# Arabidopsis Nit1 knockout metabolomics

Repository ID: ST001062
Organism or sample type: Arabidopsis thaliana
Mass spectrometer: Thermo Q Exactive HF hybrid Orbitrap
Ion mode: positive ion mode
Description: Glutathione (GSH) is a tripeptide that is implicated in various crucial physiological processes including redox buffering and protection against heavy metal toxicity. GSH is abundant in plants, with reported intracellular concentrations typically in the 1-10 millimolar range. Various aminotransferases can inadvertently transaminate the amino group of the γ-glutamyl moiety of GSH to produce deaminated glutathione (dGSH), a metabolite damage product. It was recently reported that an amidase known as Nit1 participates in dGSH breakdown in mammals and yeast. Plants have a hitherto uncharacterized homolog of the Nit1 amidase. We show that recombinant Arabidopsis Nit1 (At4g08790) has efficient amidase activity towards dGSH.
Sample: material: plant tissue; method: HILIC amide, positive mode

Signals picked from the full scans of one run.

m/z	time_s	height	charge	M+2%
209.1539	150	2.3e6	1	-
388.2004	150	1.9e6	1	-
145.0497	150	1.4e6	-	-
271.1656	150	1.3e6	1	-
535.1816	150	1.1e6	-	-
101.0599	150	9.5e5	-	-
92.0370	150	8.6e5	-	-
184.0607	150	8.4e5	-	-
223.0538	150	7.0e5	-	-
176.0708	150	6.7e5	-	-
155.0704	150	6.7e5	-	-
324.1657	150	5.4e5	-	-
431.3928	150	3.0e6	1	-
130.0500	150	2.5e6	-	-
164.0741	150	2.2e6	-	-
364.1970	150	1.1e6	1	-
118.0653	152	2.1e6	-	-
303.1636	152	1.3e6	-	-
369.1913	152	7.9e5	1	-
107.0857	152	7.8e5	-	-
139.1231	152	5.0e5	-	-
302.1238	153	3.0e6	1	-
373.1431	153	1.0e6	-	-
124.0871	153	9.1e5	-	-
285.0972	153	8.9e5	-	-
383.1455	153	5.5e5	-	-
119.1260	153	8.3e5	-	-
403.3615	154	2.3e6	1	-
214.0803	154	6.4e5	-	-
119.1068	154	1.9e6	-	-
183.1382	154	7.3e5	-	-
167.1069	154	5.2e5	-	-
128.1435	155	3.3e6	1	-
281.1598	155	2.4e6	1	-
417.1332	155	2.8e6	-	-
192.0657	155	1.8e6	-	-
387.2017	155	1.4e6	-	-
165.1276	155	1.4e6	1	-
189.1276	155	9.7e5	1	-
123.0805	155	6.4e5	-	-
234.1338	155	6.0e5	-	-
147.1169	155	5.9e5	-	-
237.1124	155	2.9e6	1	-
61.0399	155	2.8e6	-	-
111.0918	155	1.0e6	-	-
321.1085	155	6.4e5	-	-
149.0963	155	5.9e5	-	-
74.0965	156	1.0e6	-	-
146.1177	157	3.3e6	-	-
387.1220	157	8.4e5	1	-
221.1175	157	7.1e5	-	-
418.1363	157	6.0e5	-	-
318.0976	157	5.9e5	-	-
310.1321	157	5.1e5	-	-
375.3301	157	4.1e6	1	-
371.2070	157	1.6e6	1	-
359.1705	157	1.5e6	1	-
336.1082	157	1.0e6	1	-
146.0603	157	7.9e5	-	-
808.3031	157	7.5e5	1	-
130.0653	158	1.7e6	-	-
214.0994	158	5.7e5	-	-
125.1075	158	5.5e5	-	-
342.2126	159	5.9e5	-	-
130.0653	160	3.7e6	1	-
207.0767	160	3.5e6	1	-
288.1445	160	3.2e6	1	-
170.0814	160	1.7e6	-	-
350.2178	160	1.6e6	1	-
205.1226	160	9.8e5	-	-
197.1175	160	9.4e5	1	-
252.1093	160	7.4e5	-	-
248.1113	160	6.7e5	-	-
385.1862	160	5.8e5	-	-
222.0764	160	5.3e5	-	-
162.0551	160	5.2e5	-	-
254.1601	161	3.1e6	1	-
176.1470	161	6.4e5	-	-
88.0758	162	3.0e6	-	-
103.0577	162	1.6e6	-	-
132.1020	162	1.5e6	-	-
83.0605	162	1.5e6	-	-
442.1712	162	5.6e5	1	-
181.0860	162	5.6e5	-	-
284.1132	162	5.3e5	-	-
402.2127	162	5.0e5	-	-
128.0530	163	2.3e6	-	-
114.0551	163	5.8e5	-	-
146.1541	163	5.4e5	-	-
132.0657	163	5.1e5	-	-
278.1238	164	6.6e5	-	-
239.1282	164	6.6e5	-	-
80.1342	165	2.0e6	-	-
207.1383	166	4.6e6	1	-
352.1508	166	3.4e6	-	-
341.1713	166	1.1e6	-	-
173.0712	166	7.5e5	-	-
214.0803	166	6.4e5	-	-
116.1071	166	5.0e5	-	-
508.1544	168	4.0e6	1	4
